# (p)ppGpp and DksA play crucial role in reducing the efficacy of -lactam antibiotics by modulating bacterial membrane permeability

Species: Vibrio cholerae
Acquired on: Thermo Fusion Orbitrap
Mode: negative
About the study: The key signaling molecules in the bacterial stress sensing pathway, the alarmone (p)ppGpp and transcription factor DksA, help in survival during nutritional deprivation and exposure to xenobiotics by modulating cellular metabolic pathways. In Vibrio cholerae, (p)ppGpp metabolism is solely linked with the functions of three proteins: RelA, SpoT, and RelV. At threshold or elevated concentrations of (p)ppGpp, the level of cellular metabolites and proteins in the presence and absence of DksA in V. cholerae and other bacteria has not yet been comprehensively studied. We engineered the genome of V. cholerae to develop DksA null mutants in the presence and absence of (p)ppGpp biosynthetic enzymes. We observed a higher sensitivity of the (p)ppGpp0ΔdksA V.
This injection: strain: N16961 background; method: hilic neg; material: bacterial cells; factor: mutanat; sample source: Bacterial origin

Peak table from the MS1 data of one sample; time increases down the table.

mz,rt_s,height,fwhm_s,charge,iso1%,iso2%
494.8860,485,6.6e3,41,-,-,-
169.0869,485,5.7e3,108,-,-,-
236.9714,485,5.0e3,53,-,-,-
117.9547,485,4.7e3,27,-,-,-
129.0556,487,3.7e4,46,-,-,-
221.0667,487,7.3e3,126,-,-,-
514.8184,487,4.8e3,69,-,-,-
488.8132,487,4.7e3,66,-,-,-
158.9700,488,2.9e4,37,-,-,-
191.0197,488,9.3e3,103,-,-,-
416.8413,488,8.6e3,32,-,-,-
376.9449,488,8.0e3,113,-,-,-
290.8614,488,7.3e3,94,-,-,-
378.9044,488,7.0e3,51,-,-,-
654.8636,488,6.3e3,57,-,-,-
426.8518,488,5.7e3,69,-,-,-
388.8384,490,7.7e3,80,-,-,-
508.7974,490,6.9e3,34,-,-,-
428.8490,490,4.9e3,69,-,-,-
352.8619,492,2.3e4,515,-,-,-
154.9281,492,8.7e3,55,-,-,-
322.8015,492,5.4e3,64,-,-,-
392.9378,494,1.2e4,522,-,-,-
384.7839,494,5.0e3,43,-,-,-
354.8410,494,4.7e3,76,-,-,-
89.0242,495,5.3e4,25,-,-,-
376.9063,495,2.3e4,612,-,-,-
474.2217,495,8.6e3,115,-,-,-
412.8829,495,8.4e3,73,-,-,-
392.7970,495,5.6e3,37,-,-,-
178.8429,497,1.6e4,229,-,-,-
328.8174,497,1.1e4,291,-,-,-
136.9225,497,4.9e3,35,-,-,-
98.9667,499,5.7e4,23,-,-,-
212.8741,499,8.0e3,115,-,-,-
428.7917,499,7.6e3,48,-,-,-
135.0310,499,5.6e3,28,-,-,-
125.8996,499,5.0e3,44,-,-,-
256.8820,501,1.1e4,193,-,-,-
232.9755,501,9.9e3,103,-,-,-
99.0086,501,9.0e3,497,-,-,-
586.7902,501,5.9e3,57,-,-,-
199.0976,501,5.1e3,43,-,-,-
332.8123,501,4.9e3,16,-,-,-
622.7488,501,4.9e3,32,-,-,-
131.0824,503,5.1e4,7,-,-,-
134.9444,503,6.1e3,32,-,-,-
177.0920,503,5.7e3,122,-,-,-
154.9750,503,4.6e3,110,-,-,-
630.8195,504,6.3e3,115,-,-,-
141.0555,504,6.1e3,35,-,-,-
382.8866,504,4.8e3,30,-,-,-
354.8594,506,1.1e4,324,-,-,-
230.8403,506,9.7e3,85,-,-,-
330.8147,506,9.6e3,184,-,-,-
229.0596,506,7.1e3,18,-,-,-
624.7461,506,6.2e3,218,-,-,-
134.0358,506,5.5e3,66,-,-,-
339.2001,508,6.7e3,259,-,-,-
435.2697,510,9.2e3,120,-,-,-
432.8728,510,8.9e3,204,-,-,-
514.8759,510,6.9e3,76,-,-,-
221.0280,510,6.7e3,14,-,-,-
134.8660,510,4.7e3,34,-,-,-
243.0754,511,3.2e4,12,-,-,-
227.1014,511,2.4e4,11,-,-,-
194.9466,511,1.8e4,177,-,-,-
203.0569,511,1.5e4,11,-,-,-
219.0309,511,1.5e4,14,-,-,-
194.9058,511,5.1e3,87,-,-,-
89.0242,513,5.2e4,14,-,-,-
246.0499,513,9.5e3,11,-,-,-
145.0505,513,7.3e3,85,-,-,-
143.9154,513,5.8e3,103,-,-,-
588.8085,513,5.5e3,60,-,-,-
215.0328,513,5.3e3,74,-,-,-
380.8895,513,5.1e3,53,-,-,-
230.0759,513,5.0e3,11,-,-,-
120.0565,513,4.9e3,71,-,-,-
98.9667,515,5.2e4,16,-,-,-
157.0517,515,5.8e3,43,-,-,-
129.0192,515,5.6e3,182,-,-,-
158.0821,515,5.6e3,9,-,-,-
271.0817,515,4.9e3,11,-,-,-
173.1043,517,5.6e4,14,1,6,-
170.9021,517,1.2e4,168,-,-,-
320.8042,517,4.9e3,50,-,-,-
220.7929,517,4.6e3,53,-,-,-
130.9571,518,6.1e3,62,-,-,-
490.9147,520,8.0e3,170,-,-,-
135.8947,520,5.6e3,200,-,-,-
306.7701,520,4.6e3,41,-,-,-
151.0512,522,6.3e3,159,-,-,-
530.8499,522,5.4e3,71,-,-,-
410.8263,522,5.0e3,94,-,-,-
608.7718,524,6.0e3,32,-,-,-
229.0018,524,5.6e3,97,-,-,-
548.8159,526,1.1e4,81,-,-,-
225.1861,526,8.3e3,21,-,-,-
334.8384,527,1.1e4,30,-,-,-
